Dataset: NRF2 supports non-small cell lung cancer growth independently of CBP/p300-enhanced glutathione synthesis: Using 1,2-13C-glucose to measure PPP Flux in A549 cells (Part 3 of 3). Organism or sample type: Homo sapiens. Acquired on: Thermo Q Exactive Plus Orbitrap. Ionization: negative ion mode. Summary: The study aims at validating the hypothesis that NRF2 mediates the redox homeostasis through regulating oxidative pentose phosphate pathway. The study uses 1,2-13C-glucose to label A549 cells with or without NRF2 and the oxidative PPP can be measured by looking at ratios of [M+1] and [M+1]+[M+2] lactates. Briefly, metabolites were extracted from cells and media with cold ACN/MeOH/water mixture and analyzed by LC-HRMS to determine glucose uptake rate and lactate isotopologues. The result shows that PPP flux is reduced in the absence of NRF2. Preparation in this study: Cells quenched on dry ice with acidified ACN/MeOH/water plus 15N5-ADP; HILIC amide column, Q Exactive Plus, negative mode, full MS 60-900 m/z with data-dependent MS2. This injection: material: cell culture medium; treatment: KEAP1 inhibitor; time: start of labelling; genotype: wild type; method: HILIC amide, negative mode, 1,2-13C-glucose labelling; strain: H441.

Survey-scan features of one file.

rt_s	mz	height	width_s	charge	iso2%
254	203.055	8.1e4	5	-	-
254	284.056	1.6e6	4	1	-
254	236.953	1.2e6	7	-	-
254	121.028	7.2e5	32	-	-
254	234.872	6.3e5	4	-	-
254	98.955	6.1e5	2	-	-
254	192.911	5.8e5	2	-	-
254	240.066	4.7e5	5	1	-
254	242.872	4.4e5	4	-	-
254	196.903	3.8e5	2	-	-
254	427.971	3.7e5	1	-	-
254	213.481	3.6e5	1	2	-
254	95.951	3.5e5	6	-	-
254	216.909	2.3e5	2	-	-
254	276.931	1.6e5	4	-	-
254	340.795	1.5e5	1	-	-
254	127.039	1.5e5	1	-	-
254	136.891	1.4e5	2	-	-
254	284.919	1.4e5	1	-	-
254	82.012	1.4e5	4	-	-
254	317.030	1.3e5	1	-	-
254	311.169	1.3e5	7	-	-
254	406.023	1.3e5	1	-	-
254	98.963	1.2e5	2	-	-
254	274.880	1.2e5	4	-	-
254	318.848	1.2e5	2	-	-
254	157.013	1.2e5	1	-	-
254	119.528	1.2e5	2	-	-
254	161.913	1.2e5	3	-	-
254	410.575	1.0e5	3	2	-
254	124.990	1.0e5	4	-	-
254	187.024	9.0e4	2	-	-
254	267.030	8.8e4	5	-	-
254	246.936	8.6e4	10	-	-
254	356.049	1.8e6	11	2	-
254	195.905	1.6e6	2	1	2
254	272.883	1.4e6	3	-	-
254	117.927	1.4e6	6	-	-
254	417.073	1.4e6	3	1	-
254	311.020	9.5e5	3	1	-
254	175.024	9.5e5	1	-	-
254	343.059	9.2e5	5	-	-
254	372.062	7.9e5	3	2	-
254	419.089	7.3e5	4	1	-
254	134.894	5.6e5	2	-	-
254	114.933	5.5e5	7	-	-
254	424.582	5.2e5	6	-	-
254	239.871	4.9e5	4	-	-
254	236.870	4.4e5	4	-	-
254	254.949	4.1e5	2	-	-
254	135.970	3.9e5	10	-	-
254	118.926	3.6e5	7	-	-
254	112.954	3.0e5	7	-	-
254	273.883	2.8e5	4	-	-
254	178.962	2.8e5	3	-	-
254	135.944	2.5e5	11	-	-
254	171.029	2.3e5	2	-	-
254	158.892	2.1e5	4	-	-
254	433.068	1.6e5	3	-	-
254	161.893	1.6e5	5	-	-
254	130.956	1.4e5	2	-	-
254	121.040	1.3e5	12	-	-
254	191.487	1.3e5	1	-	-
254	417.575	1.3e5	2	-	-
254	137.939	1.2e5	3	-	-
254	325.184	1.1e5	5	-	-
254	97.958	1.1e5	2	-	-
254	260.873	1.1e5	2	-	-
254	273.891	1.0e5	2	-	-
254	358.934	9.5e4	4	-	-
254	271.046	9.4e4	2	-	-
254	336.860	9.1e4	2	-	-
254	371.399	9.0e4	4	-	-
254	418.057	8.8e4	6	-	-
254	220.971	8.2e4	6	-	-
254	337.796	7.9e4	1	-	-
254	225.186	7.7e4	9	-	-
254	95.979	7.5e4	7	-	-
254	326.916	7.3e4	2	-	-
254	208.934	7.6e5	7	-	-
254	210.931	2.7e5	6	-	-
254	200.944	1.8e5	3	-	-
254	282.385	1.8e5	6	-	-
254	556.599	1.6e5	3	2	-
254	173.003	1.6e5	5	-	-
254	141.011	1.5e5	10	-	-
254	334.054	1.2e5	4	-	-
254	282.948	7.2e4	5	-	-
254	270.889	7.2e4	4	-	-
255	114.018	1.4e5	4	-	-
255	373.065	1.0e5	5	-	-
255	409.075	9.8e4	4	2	-
255	209.934	8.4e4	7	-	-
255	418.582	7.8e4	7	-	-
255	416.088	7.0e4	6	-	-
255	337.906	3.1e5	27	-	-
255	60.019	2.4e5	1	-	-
255	134.046	2.4e5	73	-	-
255	247.990	2.1e5	5	-	-
255	140.985	1.7e5	12	-	-
255	315.928	1.0e5	8	-	-
255	122.023	9.1e4	5	-	-
255	295.085	7.7e4	3	-	-
255	235.953	1.4e6	9	-	-
255	424.081	9.4e5	5	1	-
255	313.931	6.7e5	5	-	-
255	115.039	5.4e5	111	-	-
255	343.561	4.1e5	5	2	-
255	435.071	9.8e4	4	2	-
255	176.842	9.0e4	7	-	-
256	125.899	2.7e5	6	-	-
256	370.730	2.5e5	5	3	-
256	228.370	1.8e5	3	-	-
256	237.951	1.2e5	8	-	-
256	369.097	8.1e4	6	-	-
256	165.021	7.6e4	3	-	-
256	330.032	3.7e5	5	-	-
256	314.930	2.5e5	6	-	-
256	132.922	2.5e5	29	-	-
256	157.005	1.5e5	24	-	-
256	302.055	1.4e5	4	-	-
256	286.912	1.2e5	5	-	-
256	355.978	1.0e5	5	-	-
256	321.064	9.3e4	5	-	-
256	278.000	5.5e5	5	-	-
256	398.124	2.1e5	6	-	-
256	217.011	1.3e5	2	-	-
256	456.995	8.1e4	5	-	-
256	353.041	1.6e5	4	-	-
256	127.896	1.4e5	19	-	-
256	360.036	8.1e4	4	-	-
256	116.970	7.5e4	5	-	-
256	134.864	7.1e4	11	-	-
257	96.968	2.0e5	6	-	-
257	176.016	1.1e5	2	-	-
257	391.908	9.8e4	5	-	-
257	116.933	3.7e5	5	-	-
257	60.019	2.2e5	2	-	-
257	140.962	1.5e5	4	-	-
257	92.024	7.4e4	4	-	-
257	130.991	2.2e5	4	-	-
257	217.011	1.3e5	2	-	-
257	248.846	1.3e5	7	-	-
257	292.891	7.0e4	5	-	-
257	216.899	7.0e4	10	-	-
258	88.987	2.4e5	5	-	-
258	364.070	5.2e5	4	2	-
258	116.933	3.4e5	1	-	-
258	125.898	1.7e5	3	-	-
258	60.001	1.6e5	4	-	-
258	364.057	1.1e5	3	-	-
258	310.902	1.0e5	4	-	-
258	354.051	9.1e4	2	-	-
258	137.026	8.7e4	9	-	-
258	148.905	7.7e4	26	-	-
258	155.946	7.5e4	6	-	-
258	232.979	8.0e5	6	-	-
258	410.083	4.0e5	6	2	-
258	154.994	9.8e4	12	-	-
258	327.086	9.1e4	4	-	-
258	354.086	7.5e4	4	-	-
258	354.551	7.0e4	2	-	-
258	96.008	8.0e4	8	-	-
258	122.023	7.0e4	3	-	-
259	364.562	3.1e5	3	2	-
259	60.031	1.6e5	3	-	-
259	169.877	2.8e5	12	-	-
259	363.554	2.2e5	2	-	-
260	114.935	8.6e5	30	-	-
260	344.138	7.9e4	2	-	-
260	234.975	7.1e4	5	-	-
260	123.901	7.4e5	15	-	-
260	154.946	7.0e5	6	-	-
260	232.924	5.8e5	6	-	-
260	292.946	1.7e5	6	-	-
260	410.049	1.1e5	1	-	-
260	375.061	9.5e4	1	-	-
260	140.962	1.2e6	1	-	-
260	141.068	3.8e5	3	-	-
260	339.904	1.5e5	25	-	-
260	256.961	1.3e5	6	-	-
260	350.028	1.0e5	1	-	-
260	171.957	9.9e4	5	-	-
260	233.924	9.6e4	6	-	-
260	101.980	3.1e5	2	-	-
260	119.946	1.3e5	2	-	-
261	83.024	9.4e5	3	-	-
261	148.969	1.8e5	2	-	-
261	129.975	7.6e5	2	-	-
261	103.955	2.0e5	6	-	-
261	105.954	8.1e4	2	-	-
261	149.944	2.0e5	6	-	-
261	85.003	1.2e5	3	-	-
262	215.014	7.5e5	4	-	-
262	82.002	3.4e5	4	-	-
262	191.921	1.5e5	2	-	-
262	180.041	2.9e5	3	-	-
262	121.013	2.5e5	3	-	-
262	139.803	2.4e5	2	-	-
262	142.244	2.2e5	2	-	-
262	351.112	1.7e5	3	-	-
262	300.009	2.3e5	5	-	-
262	142.995	2.2e5	5	-	-
262	307.997	1.9e5	2	-	-
262	87.007	1.7e5	2	-	-
262	117.054	1.3e5	4	-	-
262	193.921	1.1e5	3	-	-
262	61.032	8.4e4	3	-	-
262	619.020	6.5e5	2	-	-
262	545.015	4.4e5	3	-	-
262	358.995	2.8e5	2	-	-
262	627.018	2.6e5	2	-	-
262	61.227	2.5e5	1	-	-
262	574.993	2.4e5	3	-	-
262	276.992	2.3e5	3	-	-
262	225.994	2.2e5	2	-	-
262	155.031	1.9e5	3	-	-
262	95.980	1.7e5	4	-	-
262	76.256	1.3e5	2	-	-
262	295.085	1.3e5	2	-	-
263	537.016	1.3e6	2	1	-
263	715.039	8.7e5	1	-	-
263	463.012	8.0e5	3	1	-
263	345.016	5.0e5	2	-	-
263	427.018	3.4e5	3	-	-
263	656.997	3.3e5	2	-	-
263	197.092	3.1e5	3	-	-
263	139.805	2.7e5	3	-	-
263	127.995	2.6e5	3	-	-
263	142.242	2.5e5	3	-	-
263	206.004	2.1e5	3	-	-
263	109.985	1.5e5	3	-	-
263	61.226	1.4e5	1	-	-
263	289.049	1.4e5	2	-	-
263	387.271	1.2e5	1	-	-
263	181.009	1.2e6	4	-	-
263	263.012	6.1e5	3	-	-
263	294.982	3.7e5	3	-	-
263	390.001	2.9e5	2	-	-
263	165.022	2.5e5	4	-	-
263	440.998	2.5e5	2	-	-
263	137.026	2.4e5	3	-	-
263	320.997	2.1e5	3	-	-
263	175.042	1.8e5	2	-	-
263	194.988	1.7e5	1	-	-
263	249.100	1.4e5	4	-	-
263	381.009	1.3e6	4	1	-
263	265.075	1.1e6	3	-	-
263	267.090	1.0e6	3	-	-
263	249.025	6.1e5	3	-	-
263	129.055	4.8e5	85	-	-
263	120.015	4.1e5	3	-	-
263	180.037	3.3e5	4	-	-
263	283.028	2.8e5	2	-	-
263	410.987	2.3e5	3	-	-
263	181.034	2.1e5	3	-	-
263	145.049	2.0e5	4	-	-
263	197.048	2.0e5	2	-	-
263	422.149	1.9e5	3	-	-
263	403.000	1.5e5	3	-	-
263	346.260	1.4e5	4	-	-
263	288.008	1.2e5	2	-	-
263	224.092	1.1e5	2	-	-
263	154.992	4.8e5	3	-	-
263	327.057	4.5e5	3	-	-
263	122.021	2.9e5	5	-	-
263	217.011	2.6e5	5	-	-
263	509.021	2.5e5	3	-	-
263	130.930	2.2e5	3	-	-
263	492.990	2.1e5	3	-	-
263	103.039	1.4e5	4	-	-
263	105.954	1.1e5	2	-	-
264	147.945	5.1e5	6	-	-
264	95.979	1.3e5	4	-	-
264	123.055	1.5e5	3	-	-
264	211.170	1.3e5	2	-	-
264	141.071	7.3e5	3	-	-
264	284.990	1.2e5	7	-	-
264	207.046	9.5e4	2	-	-
264	191.921	8.4e4	2	-	-
265	121.039	1.0e5	2	-	-
265	96.008	8.0e4	4	-	-
265	142.015	1.0e6	1	-	-
265	101.980	3.7e5	2	-	-
265	96.975	3.5e5	5	-	-
265	157.970	1.4e5	2	-	-
265	284.268	1.2e5	15	-	-
265	410.049	1.2e5	1	-	-
265	169.122	1.1e5	1	-	-
265	234.921	8.2e4	2	-	-
265	216.003	3.3e5	2	-	-
265	386.544	2.6e5	1	-	-
265	169.876	2.5e5	2	-	-
265	163.518	1.7e5	1	-	-
265	169.992	7.5e4	20	-	-
265	350.028	7.1e4	2	-	-
265	193.921	7.0e4	2	-	-
265	196.052	1.6e6	5	1	-
265	175.002	1.5e6	2	-	-
265	205.012	1.2e6	2	2	-
265	351.012	1.2e6	2	1	-
265	153.006	4.8e5	1	-	-
265	125.899	2.7e5	5	-	-
265	115.919	1.0e5	10	-	-
265	421.074	7.0e4	4	-	-
266	120.522	1.1e6	1	-	-
266	378.386	1.0e5	4	-	-
266	225.186	8.6e4	3	-	-
266	110.024	7.2e4	7	-	-
266	248.960	1.6e5	56	-	-
266	135.019	1.3e5	4	-	-
266	131.034	9.3e4	9	-	-
266	285.040	5.5e5	5	-	-
266	376.054	3.7e5	6	2	-
266	206.500	2.2e5	3	-	-
266	115.002	1.9e5	2	-	-
266	158.988	8.7e4	3	-	-
266	168.988	1.9e6	55	-	-
266	120.522	1.2e6	4	-	-
266	142.517	1.1e6	6	-	-
266	241.050	3.1e5	4	-	-
266	169.877	2.8e5	3	-	-
266	363.554	2.5e5	9	2	-
266	100.003	9.8e4	5	-	-
266	371.727	9.3e4	2	-	-
266	137.034	9.3e4	6	-	-
266	381.881	8.9e4	11	-	-
266	253.217	8.4e4	13	-	-
267	337.906	3.5e5	84	-	-
267	203.022	1.4e5	7	-	-
267	356.551	1.4e5	3	-	-
267	383.881	8.8e4	23	-	-
267	121.024	8.3e4	2	-	-
267	375.553	7.1e5	6	1	-
267	219.007	1.8e5	73	-	-
267	424.081	1.6e5	2	2	-
267	165.514	1.1e5	3	-	-
267	82.040	7.1e4	23	-	-
267	419.089	1.8e5	11	1	-
267	148.969	1.1e5	4	-	-
267	286.044	8.7e4	5	-	-
267	155.063	7.1e4	8	-	-
267	410.083	2.3e5	12	2	-
267	248.962	1.5e5	20	-	-
267	418.076	1.3e5	5	-	-
267	249.100	1.2e5	9	-	-
267	121.040	1.0e5	2	-	-
268	212.979	1.1e6	58	-	-
268	342.567	1.9e5	5	2	-
268	85.998	1.1e5	17	-	-
268	197.060	8.9e4	4	-	-
268	183.138	8.7e4	24	-	-
268	255.196	7.4e4	14	-	-
268	61.032	7.4e4	9	-	-
268	142.040	7.2e4	3	-	-
268	310.036	2.2e5	21	-	-
268	174.992	2.0e5	4	-	-
268	284.056	1.4e5	8	-	-
268	730.131	1.3e5	6	-	-
268	366.066	1.2e5	6	-	-
268	164.019	7.8e4	3	-	-
268	297.243	7.2e4	12	-	-
268	125.042	5.3e5	10	-	-
268	115.075	1.5e5	79	-	-
268	121.024	7.4e4	2	-	-
268	141.019	4.9e5	1	-	-
268	171.873	1.0e5	23	-	-
268	269.212	7.4e4	5	-	-
269	109.039	8.9e4	5	-	-
269	371.058	2.7e5	6	-	-
269	242.705	2.3e5	4	3	-
269	343.046	1.1e5	8	-	-
269	358.944	7.9e4	23	-	-
269	365.064	1.8e6	8	-	-
269	146.907	1.6e5	2	-	-
269	355.557	1.5e5	7	-	-
269	376.406	1.5e5	3	-	-
269	505.094	8.5e4	2	-	-
269	153.029	8.5e4	4	-	-
269	565.113	7.3e4	6	-	-
269	440.947	7.1e4	8	-	-
270	417.072	4.2e5	15	-	-
270	135.970	3.6e5	45	-	-
270	125.899	3.3e5	7	-	-
270	141.010	1.7e5	3	-	-
270	248.849	7.4e4	1	-	-
270	122.032	7.1e4	6	-	-
270	364.046	4.1e5	9	-	-
270	361.020	1.7e5	4	-	-
270	127.039	9.6e4	6	-	-
270	282.958	7.5e4	4	-	-
270	573.105	1.0e5	7	-	-
271	376.741	1.2e5	3	-	-
271	364.549	1.5e5	9	-	-
271	121.039	1.0e5	3	-	-
271	311.020	3.8e5	23	-	-
271	178.972	3.1e5	20	-	-
271	88.987	2.2e5	19	-	-
271	362.399	1.9e5	3	3	-
271	180.006	1.2e5	6	-	-
